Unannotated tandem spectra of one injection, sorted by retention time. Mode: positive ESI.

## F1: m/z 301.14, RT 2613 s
m/z | int (%)
---: | ---:
107.072 | 14
111.130 | 23
171.147 | 18
188.993 | 52
201.182 | 22
203.049 | 33
205.077 | 21
213.261 | 51
217.257 | 34
227.231 | 39
240.226 | 100
243.272 | 37
245.289 | 36
256.087 | 15
264.241 | 23
267.240 | 15
273.096 | 23
284.349 | 47

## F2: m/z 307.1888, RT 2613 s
m/z | int (%)
---: | ---:
109.100 | 4
123.116 | 2
149.023 | 100
251.046 | 16

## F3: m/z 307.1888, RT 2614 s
m/z | int (%)
---: | ---:
71.103 | 10
99.109 | 14
148.997 | 100
167.036 | 66
251.119 | 8
289.274 | 27

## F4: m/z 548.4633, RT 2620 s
m/z | int (%)
---: | ---:
270.311 | 4
348.304 | 2
375.326 | 2
394.446 | 7
437.356 | 4
474.575 | 2
488.442 | 2
493.221 | 100
503.474 | 4
505.453 | 2
512.597 | 3
513.438 | 7
530.498 | 60
531.522 | 26

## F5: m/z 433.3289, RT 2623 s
m/z | int (%)
---: | ---:
85.114 | 37
99.108 | 19
127.089 | 54
141.148 | 74
148.998 | 43
195.188 | 4
275.113 | 100
287.315 | 2
289.107 | 93
293.185 | 24
307.183 | 18
415.415 | 9

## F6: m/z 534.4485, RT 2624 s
m/z | int (%)
---: | ---:
164.986 | 4
263.811 | 6
307.243 | 5
324.305 | 4
369.313 | 4
447.396 | 21
472.484 | 10
474.346 | 5
476.560 | 6
478.235 | 7
479.226 | 7
489.514 | 4
498.476 | 9
499.374 | 16
515.419 | 5
516.459 | 100
517.393 | 38
518.380 | 4

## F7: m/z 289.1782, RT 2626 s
m/z | int (%)
---: | ---:
106.134 | 83
112.103 | 24
135.105 | 25
137.168 | 29
149.147 | 36
163.196 | 46
171.202 | 19
173.160 | 18
191.236 | 59
205.235 | 42
227.208 | 17
229.145 | 100
233.139 | 36
245.142 | 20
254.254 | 28
262.189 | 27
272.219 | 46
273.147 | 21

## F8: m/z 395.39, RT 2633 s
m/z | int (%)
---: | ---:
97.104 | 10
109.108 | 11
111.090 | 8
123.092 | 14
125.166 | 12
137.122 | 8
149.118 | 19
151.116 | 10
153.130 | 5
177.192 | 6
191.209 | 22
319.341 | 6
337.400 | 7
339.295 | 8
354.374 | 7
359.361 | 45
377.356 | 100
378.362 | 6

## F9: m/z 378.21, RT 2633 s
m/z | int (%)
---: | ---:
109.101 | 93
121.975 | 65
123.117 | 100
155.843 | 66
200.146 | 70
203.115 | 75
219.044 | 73
219.243 | 70
264.085 | 69
285.220 | 71
372.217 | 84

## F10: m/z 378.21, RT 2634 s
m/z | int (%)
---: | ---:
95.132 | 11
111.118 | 15
113.041 | 21
123.134 | 22
125.074 | 12
139.105 | 8
167.048 | 10
248.208 | 9
276.239 | 10
294.207 | 8
302.675 | 10
320.392 | 25
322.342 | 9
327.304 | 20
343.028 | 22
360.310 | 100
361.250 | 29
369.890 | 15

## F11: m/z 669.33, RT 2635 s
m/z | int (%)
---: | ---:
277.314 | 13
295.307 | 87
308.325 | 12
309.313 | 15
340.040 | 40
362.371 | 8
484.444 | 6
568.516 | 6
609.514 | 9
611.620 | 6
613.522 | 16
624.521 | 49
630.638 | 18
631.732 | 9
632.561 | 12
633.971 | 12
651.615 | 92
652.487 | 100

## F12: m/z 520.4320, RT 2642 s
m/z | int (%)
---: | ---:
109.046 | 4
123.091 | 3
254.229 | 2
279.144 | 3
306.343 | 2
414.385 | 3
430.389 | 3
432.404 | 4
446.532 | 3
447.363 | 7
462.267 | 4
464.217 | 5
475.254 | 3
476.496 | 3
485.321 | 3
502.493 | 100
503.344 | 26
520.434 | 38

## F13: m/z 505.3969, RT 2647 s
m/z | int (%)
---: | ---:
193.023 | 3
218.991 | 3
242.232 | 4
295.291 | 5
321.306 | 4
351.382 | 4
363.358 | 6
407.387 | 26
408.006 | 4
417.291 | 4
425.329 | 4
431.413 | 9
449.318 | 19
451.191 | 4
459.466 | 9
469.543 | 16
487.538 | 100
497.214 | 18

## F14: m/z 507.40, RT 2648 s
m/z | int (%)
---: | ---:
151.098 | 3
183.103 | 2
193.222 | 3
385.318 | 2
409.380 | 2
447.403 | 3
448.374 | 5
451.425 | 5
461.402 | 8
471.573 | 10
489.450 | 100
490.528 | 4

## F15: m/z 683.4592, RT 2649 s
m/z | int (%)
---: | ---:
184.131 | 15
250.997 | 9
295.223 | 8
311.284 | 15
341.352 | 13
370.415 | 100
371.386 | 8
383.651 | 11
429.174 | 13
553.640 | 11
567.460 | 10
571.550 | 27
624.485 | 26
625.625 | 30
627.491 | 14
651.522 | 9
665.716 | 75
666.555 | 33

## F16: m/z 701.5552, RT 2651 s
m/z | int (%)
---: | ---:
184.041 | 100
641.517 | 2
642.460 | 13
683.570 | 12

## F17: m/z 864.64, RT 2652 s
m/z | int (%)
---: | ---:
227.170 | 76
255.233 | 100
283.256 | 3
487.383 | 3
509.331 | 4
515.446 | 2
679.718 | 7
846.700 | 6
847.714 | 30

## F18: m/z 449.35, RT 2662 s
m/z | int (%)
---: | ---:
83.074 | 3
99.119 | 30
100.122 | 15
111.141 | 3
123.100 | 6
141.172 | 100
142.166 | 75
143.136 | 21
150.092 | 2
151.157 | 5
289.153 | 38
290.215 | 73
291.175 | 76
307.234 | 8
308.242 | 39
309.236 | 45
391.444 | 6
431.486 | 34

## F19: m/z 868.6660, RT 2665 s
m/z | int (%)
---: | ---:
199.127 | 2
227.188 | 71
255.190 | 100
271.331 | 3
283.199 | 5
311.372 | 3
359.182 | 3
387.352 | 3
683.744 | 5
834.440 | 3
850.594 | 12
851.851 | 8

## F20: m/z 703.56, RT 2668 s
m/z | int (%)
---: | ---:
184.070 | 100
185.031 | 31
186.113 | 12
685.654 | 19
686.607 | 2

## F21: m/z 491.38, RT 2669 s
m/z | int (%)
---: | ---:
109.138 | 6
123.100 | 6
151.171 | 7
191.215 | 4
393.336 | 3
417.496 | 3
431.422 | 7
434.760 | 4
435.506 | 5
445.540 | 5
446.467 | 3
447.539 | 3
455.495 | 11
456.196 | 3
463.537 | 7
473.410 | 100
474.452 | 5
483.279 | 3

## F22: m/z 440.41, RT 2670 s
m/z | int (%)
---: | ---:
283.258 | 13
300.287 | 23
340.337 | 100
341.310 | 7
384.330 | 7
422.472 | 9
423.352 | 10

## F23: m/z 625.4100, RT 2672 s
m/z | int (%)
---: | ---:
171.049 | 2
201.062 | 6
249.085 | 3
251.075 | 12
269.124 | 3
339.319 | 14
341.171 | 8
411.338 | 8
413.350 | 3
503.447 | 9
515.367 | 31
517.398 | 36
533.385 | 47
568.596 | 5
569.386 | 20
607.462 | 100
608.382 | 4

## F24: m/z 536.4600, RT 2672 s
m/z | int (%)
---: | ---:
123.117 | 11
147.066 | 11
149.044 | 50
176.207 | 9
223.063 | 15
264.265 | 16
281.050 | 100
297.079 | 8
299.060 | 62
326.968 | 13
341.014 | 25
344.973 | 27
359.029 | 8
364.391 | 22
395.783 | 8
415.034 | 44
513.674 | 8
518.496 | 15

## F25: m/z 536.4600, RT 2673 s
m/z | int (%)
---: | ---:
237.105 | 7
270.213 | 5
281.101 | 29
282.237 | 5
434.468 | 5
443.676 | 5
478.435 | 6
480.381 | 7
481.350 | 11
490.583 | 6
491.501 | 5
500.471 | 9
503.126 | 21
504.197 | 14
518.496 | 74
519.249 | 100
520.160 | 34
527.756 | 7

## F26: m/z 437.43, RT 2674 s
m/z | int (%)
---: | ---:
95.106 | 5
109.146 | 7
123.132 | 8
125.116 | 6
137.166 | 7
151.131 | 15
165.160 | 6
193.190 | 6
267.299 | 6
295.324 | 6
309.330 | 6
323.300 | 4
377.407 | 13
381.245 | 4
392.357 | 12
401.454 | 14
419.409 | 100
420.283 | 8

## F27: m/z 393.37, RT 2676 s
m/z | int (%)
---: | ---:
95.085 | 31
97.100 | 26
109.101 | 43
111.116 | 26
123.116 | 47
137.132 | 58
141.091 | 14
151.147 | 31
165.127 | 18
165.163 | 23
179.142 | 16
179.179 | 19
183.137 | 60
207.173 | 15
221.189 | 13
249.220 | 14
375.360 | 51
393.371 | 100

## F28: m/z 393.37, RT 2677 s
m/z | int (%)
---: | ---:
137.149 | 7
151.133 | 6
183.115 | 7
197.170 | 6
207.187 | 6
225.242 | 6
239.201 | 12
253.193 | 10
281.213 | 15
291.279 | 7
295.236 | 15
309.274 | 20
323.306 | 10
337.395 | 8
347.398 | 9
357.361 | 11
375.388 | 100
376.283 | 13

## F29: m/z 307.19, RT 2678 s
m/z | int (%)
---: | ---:
149.023 | 100
251.046 | 11
307.188 | 3

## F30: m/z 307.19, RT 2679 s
m/z | int (%)
---: | ---:
57.072 | 2
71.098 | 10
99.101 | 9
141.112 | 25
149.012 | 100
167.045 | 36
251.079 | 6
289.085 | 24

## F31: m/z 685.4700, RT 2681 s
m/z | int (%)
---: | ---:
184.124 | 37
341.087 | 21
356.266 | 21
371.342 | 25
383.397 | 46
384.291 | 85
429.144 | 45
430.152 | 54
431.083 | 47
496.428 | 34
576.492 | 23
612.652 | 23
622.699 | 33
625.555 | 23
626.559 | 31
629.546 | 20
667.657 | 100
668.546 | 80

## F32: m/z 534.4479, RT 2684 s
m/z | int (%)
---: | ---:
196.232 | 6
227.202 | 10
255.290 | 7
268.172 | 8
329.295 | 6
349.353 | 7
423.221 | 8
433.408 | 9
447.298 | 23
473.414 | 7
474.428 | 6
476.499 | 12
478.393 | 12
479.340 | 16
498.695 | 8
499.496 | 13
516.490 | 100
517.486 | 54

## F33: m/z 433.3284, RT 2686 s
m/z | int (%)
---: | ---:
99.138 | 17
127.117 | 63
141.157 | 74
149.086 | 19
275.105 | 100
287.791 | 3
289.113 | 97
293.153 | 24
307.198 | 24
375.395 | 3
377.348 | 2
415.492 | 14
416.284 | 2

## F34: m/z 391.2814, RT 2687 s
m/z | int (%)
---: | ---:
113.127 | 28
148.966 | 100
166.989 | 20
261.125 | 16
279.135 | 97
335.290 | 3
373.383 | 13

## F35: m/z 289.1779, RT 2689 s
m/z | int (%)
---: | ---:
106.075 | 28
107.031 | 19
123.008 | 4
140.080 | 4
171.182 | 7
177.213 | 13
189.097 | 7
191.233 | 8
205.232 | 7
214.087 | 6
215.241 | 8
219.230 | 17
227.092 | 5
243.114 | 6
247.118 | 15
253.233 | 17
271.230 | 100
272.119 | 42

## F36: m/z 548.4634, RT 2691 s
m/z | int (%)
---: | ---:
123.074 | 4
237.196 | 5
265.283 | 3
311.105 | 3
348.378 | 4
394.485 | 6
436.511 | 3
437.322 | 7
447.660 | 3
488.689 | 4
489.597 | 3
490.436 | 5
493.347 | 100
512.591 | 7
513.462 | 14
530.477 | 61
531.447 | 34
536.907 | 3

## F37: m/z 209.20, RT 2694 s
m/z | int (%)
---: | ---:
139.168 | 6
149.039 | 100
151.152 | 2
163.038 | 5
167.026 | 48
181.169 | 3
191.065 | 89

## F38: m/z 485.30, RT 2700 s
m/z | int (%)
---: | ---:
149.059 | 100
233.223 | 35
257.718 | 37
316.383 | 37
321.973 | 34
340.321 | 85
407.127 | 48
429.253 | 97
466.496 | 57
467.378 | 45

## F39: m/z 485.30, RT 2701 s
m/z | int (%)
---: | ---:
201.256 | 7
219.232 | 6
257.188 | 5
335.376 | 6
353.252 | 7
354.258 | 6
397.321 | 8
409.340 | 5
429.359 | 35
440.493 | 8
441.402 | 6
443.104 | 6
450.502 | 13
453.486 | 6
466.783 | 47
467.478 | 85
468.516 | 100
476.962 | 9

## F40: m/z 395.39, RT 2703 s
m/z | int (%)
---: | ---:
95.071 | 9
109.144 | 14
111.127 | 14
123.100 | 14
125.091 | 10
137.181 | 5
139.156 | 4
149.184 | 14
167.192 | 8
191.206 | 26
205.233 | 4
233.251 | 8
319.389 | 6
337.402 | 5
339.377 | 5
359.371 | 52
377.392 | 100
378.413 | 6

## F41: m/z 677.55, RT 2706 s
m/z | int (%)
---: | ---:
184.073 | 100
185.076 | 30
186.077 | 12

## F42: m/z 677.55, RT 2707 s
m/z | int (%)
---: | ---:
184.031 | 100
185.068 | 28
186.096 | 12
555.427 | 4
621.417 | 3
659.598 | 17

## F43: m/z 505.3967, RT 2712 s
m/z | int (%)
---: | ---:
221.143 | 8
237.240 | 14
300.317 | 8
335.281 | 5
364.439 | 8
371.331 | 7
393.204 | 6
395.420 | 9
429.838 | 6
431.340 | 6
447.460 | 25
449.506 | 23
459.671 | 9
469.519 | 12
475.523 | 8
487.564 | 100
488.439 | 29
496.986 | 12

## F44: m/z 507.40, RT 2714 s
m/z | int (%)
---: | ---:
253.272 | 3
321.326 | 2
329.360 | 7
407.421 | 2
447.466 | 3
448.359 | 7
449.279 | 3
451.321 | 8
461.461 | 6
471.436 | 13
477.511 | 2
489.499 | 100
490.545 | 5

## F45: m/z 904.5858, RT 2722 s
m/z | int (%)
---: | ---:
309.339 | 30
314.344 | 24
399.288 | 23
627.630 | 20
645.716 | 87
700.759 | 19
724.620 | 21
745.699 | 28
764.707 | 20
802.729 | 20
806.560 | 20
817.640 | 59
841.807 | 21
844.904 | 31
846.960 | 33
886.757 | 100
887.798 | 100
896.297 | 26

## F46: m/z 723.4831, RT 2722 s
m/z | int (%)
---: | ---:
146.981 | 36
184.073 | 17
280.263 | 2
500.480 | 9
540.472 | 100
664.465 | 7

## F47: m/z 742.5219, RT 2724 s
m/z | int (%)
---: | ---:
184.142 | 20
255.205 | 34
283.330 | 35
284.328 | 36
311.317 | 41
601.672 | 42
681.735 | 9
683.644 | 36
684.622 | 11
696.627 | 6
697.672 | 8
707.625 | 11
712.648 | 24
713.797 | 6
724.776 | 20
725.805 | 60
734.107 | 100
734.749 | 12

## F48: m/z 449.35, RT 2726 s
m/z | int (%)
---: | ---:
85.113 | 34
86.115 | 15
123.150 | 5
141.123 | 82
142.142 | 65
149.021 | 5
150.090 | 3
151.135 | 3
289.282 | 42
290.223 | 91
291.159 | 100
307.284 | 4
308.260 | 13
309.294 | 17
413.502 | 3
431.394 | 29

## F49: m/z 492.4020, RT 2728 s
m/z | int (%)
---: | ---:
437.235 | 5
447.277 | 14
448.323 | 100
475.407 | 12

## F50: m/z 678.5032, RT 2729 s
m/z | int (%)
---: | ---:
184.033 | 100
185.062 | 18
340.346 | 14
623.444 | 3

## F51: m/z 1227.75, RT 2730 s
m/z | int (%)
---: | ---:
309.313 | 100
418.330 | 17
423.136 | 33
520.581 | 23
701.590 | 42
704.749 | 17
844.442 | 25
862.631 | 23
903.112 | 28
923.457 | 23
1080.746 | 31
1110.033 | 17
1141.949 | 21
1175.531 | 35
1183.830 | 35
1197.888 | 30
1210.035 | 65
1218.788 | 44

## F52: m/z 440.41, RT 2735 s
m/z | int (%)
---: | ---:
123.116 | 3
283.262 | 18
300.288 | 20
340.319 | 85
384.346 | 4
440.408 | 100

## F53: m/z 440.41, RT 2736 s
m/z | int (%)
---: | ---:
283.294 | 12
300.275 | 21
340.315 | 100
341.300 | 2
384.306 | 8
422.415 | 4
423.429 | 4
440.407 | 56

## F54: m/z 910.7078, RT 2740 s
m/z | int (%)
---: | ---:
282.971 | 35
284.001 | 4
285.052 | 2
628.702 | 4
629.717 | 10
649.616 | 16
650.576 | 100
651.549 | 65
668.558 | 2
669.638 | 4
796.727 | 2
875.730 | 2
893.130 | 4

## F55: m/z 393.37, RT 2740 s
m/z | int (%)
---: | ---:
95.085 | 62
97.100 | 39
109.101 | 83
111.116 | 44
113.059 | 28
123.116 | 90
137.132 | 100
151.147 | 50
165.127 | 22
165.163 | 40
179.142 | 23
179.179 | 35
183.137 | 79
207.173 | 23
221.189 | 21
291.267 | 20
375.360 | 63
393.376 | 78

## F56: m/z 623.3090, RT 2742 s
m/z | int (%)
---: | ---:
153.186 | 3
267.262 | 52
322.028 | 28
371.126 | 4
511.325 | 5
560.564 | 2
563.673 | 4
565.392 | 5
567.381 | 39
578.596 | 3
588.516 | 3
604.616 | 11
605.734 | 39
606.350 | 100
607.168 | 3

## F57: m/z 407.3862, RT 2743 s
m/z | int (%)
---: | ---:
123.088 | 9
151.196 | 8
169.209 | 9
183.157 | 11
193.193 | 9
197.251 | 12
225.204 | 21
239.243 | 20
253.230 | 14
267.249 | 23
281.290 | 21
295.230 | 23
309.335 | 18
323.327 | 27
351.403 | 16
361.400 | 20
389.382 | 100
390.419 | 10

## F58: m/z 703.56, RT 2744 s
m/z | int (%)
---: | ---:
184.067 | 100
185.032 | 29
186.035 | 13
683.556 | 2
685.636 | 19

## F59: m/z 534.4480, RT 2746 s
m/z | int (%)
---: | ---:
227.214 | 10
255.222 | 6
312.287 | 5
364.254 | 7
404.301 | 7
408.280 | 4
421.274 | 4
423.139 | 11
447.329 | 21
471.342 | 6
475.334 | 5
478.141 | 19
479.245 | 25
498.724 | 22
502.568 | 5
516.498 | 100
517.448 | 29
518.342 | 4

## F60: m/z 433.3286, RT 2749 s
m/z | int (%)
---: | ---:
99.130 | 22
127.126 | 58
141.106 | 73
149.005 | 38
275.096 | 100
287.292 | 2
289.113 | 99
293.154 | 23
307.205 | 28
321.128 | 4
359.413 | 3
377.404 | 3
397.438 | 3
405.441 | 2
415.435 | 29
416.366 | 3

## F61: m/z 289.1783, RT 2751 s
m/z | int (%)
---: | ---:
107.065 | 9
149.191 | 16
156.085 | 7
171.142 | 15
179.084 | 12
198.120 | 8
207.249 | 4
228.234 | 17
229.223 | 14
231.167 | 14
251.282 | 6
253.156 | 5
258.770 | 6
271.254 | 100
272.147 | 28
273.185 | 11
277.835 | 14
279.914 | 4

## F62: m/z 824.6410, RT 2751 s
m/z | int (%)
---: | ---:
184.073 | 14
199.169 | 3
227.200 | 100
255.231 | 100
283.262 | 3

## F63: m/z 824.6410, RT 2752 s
m/z | int (%)
---: | ---:
184.044 | 3
199.254 | 2
227.154 | 79
255.233 | 100
271.259 | 3
283.287 | 4
299.278 | 3
359.318 | 3
387.269 | 4
639.592 | 6
806.619 | 11
807.737 | 5

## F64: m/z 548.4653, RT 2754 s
m/z | int (%)
---: | ---:
210.203 | 8
211.240 | 10
348.412 | 5
350.211 | 5
392.382 | 5
406.490 | 5
437.365 | 5
448.860 | 5
457.447 | 9
488.484 | 7
490.572 | 6
491.586 | 8
493.313 | 85
512.541 | 13
513.448 | 7
530.548 | 100
531.465 | 39
532.874 | 7

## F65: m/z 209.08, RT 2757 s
m/z | int (%)
---: | ---:
123.101 | 2
139.148 | 9
149.038 | 96
167.014 | 51
191.050 | 100

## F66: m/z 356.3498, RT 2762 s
m/z | int (%)
---: | ---:
95.085 | 5
97.101 | 7
170.196 | 4
181.816 | 4
204.867 | 4
233.933 | 4
286.016 | 5
294.314 | 59
296.331 | 10
303.304 | 6
308.330 | 11
310.307 | 8
310.347 | 7
314.343 | 6
326.340 | 100
328.324 | 6
332.878 | 4
338.341 | 79

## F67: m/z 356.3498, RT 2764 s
m/z | int (%)
---: | ---:
294.331 | 5
310.317 | 9
311.315 | 2
326.400 | 12
338.412 | 35
339.340 | 100

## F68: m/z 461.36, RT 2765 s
m/z | int (%)
---: | ---:
99.109 | 25
121.018 | 11
123.065 | 3
141.101 | 40
149.065 | 13
155.170 | 29
167.115 | 14
191.148 | 21
209.099 | 17
289.117 | 36
303.169 | 24
307.187 | 100
321.189 | 71
363.323 | 5
405.274 | 10
433.409 | 3
443.391 | 42
444.396 | 11

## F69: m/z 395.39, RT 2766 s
m/z | int (%)
---: | ---:
95.127 | 4
97.094 | 6
111.092 | 9
121.134 | 4
123.108 | 14
125.085 | 12
137.119 | 7
149.154 | 16
153.188 | 7
165.189 | 6
191.170 | 14
233.202 | 6
337.275 | 4
339.208 | 9
349.415 | 5
359.383 | 34
377.363 | 100
378.390 | 7

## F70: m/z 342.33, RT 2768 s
m/z | int (%)
---: | ---:
282.314 | 100
314.306 | 3

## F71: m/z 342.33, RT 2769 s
m/z | int (%)
---: | ---:
282.325 | 100
324.368 | 6

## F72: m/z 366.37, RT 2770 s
m/z | int (%)
---: | ---:
95.085 | 9
97.101 | 18
100.075 | 5
109.101 | 11
111.116 | 10
114.091 | 9
121.101 | 7
123.116 | 6
128.106 | 8
135.116 | 10
139.111 | 5
142.122 | 6
149.132 | 10
156.138 | 5
163.147 | 6
331.335 | 22
349.345 | 20
366.374 | 100

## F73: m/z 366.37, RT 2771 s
m/z | int (%)
---: | ---:
95.129 | 2
111.122 | 3
170.218 | 2
184.200 | 4
198.237 | 3
212.155 | 6
226.187 | 6
240.226 | 6
254.271 | 7
268.332 | 7
282.290 | 8
308.344 | 3
310.266 | 9
311.213 | 5
331.376 | 45
339.354 | 2
348.403 | 6
349.385 | 100

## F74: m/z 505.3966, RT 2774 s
m/z | int (%)
---: | ---:
123.124 | 5
165.159 | 5
194.188 | 4
225.181 | 7
255.167 | 8
295.787 | 4
299.181 | 4
351.327 | 12
377.318 | 7
431.459 | 4
447.485 | 9
449.435 | 12
459.550 | 9
460.427 | 5
487.493 | 100
488.579 | 13
493.250 | 6
497.562 | 6

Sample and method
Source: Homo sapiens
Mass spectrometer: LTQ Orbitrap Velos
Preparation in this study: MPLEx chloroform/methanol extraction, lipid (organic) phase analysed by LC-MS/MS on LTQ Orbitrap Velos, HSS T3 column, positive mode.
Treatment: icMERS-CoV infection
Material: primary human microvascular endothelial cells
Time: 12 h
Method: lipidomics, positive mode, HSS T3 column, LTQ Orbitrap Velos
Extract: MPLEx chloroform phase (lipids)
Title: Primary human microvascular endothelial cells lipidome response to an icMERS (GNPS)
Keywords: omics, lipidomics, MERS-CoV
Accession: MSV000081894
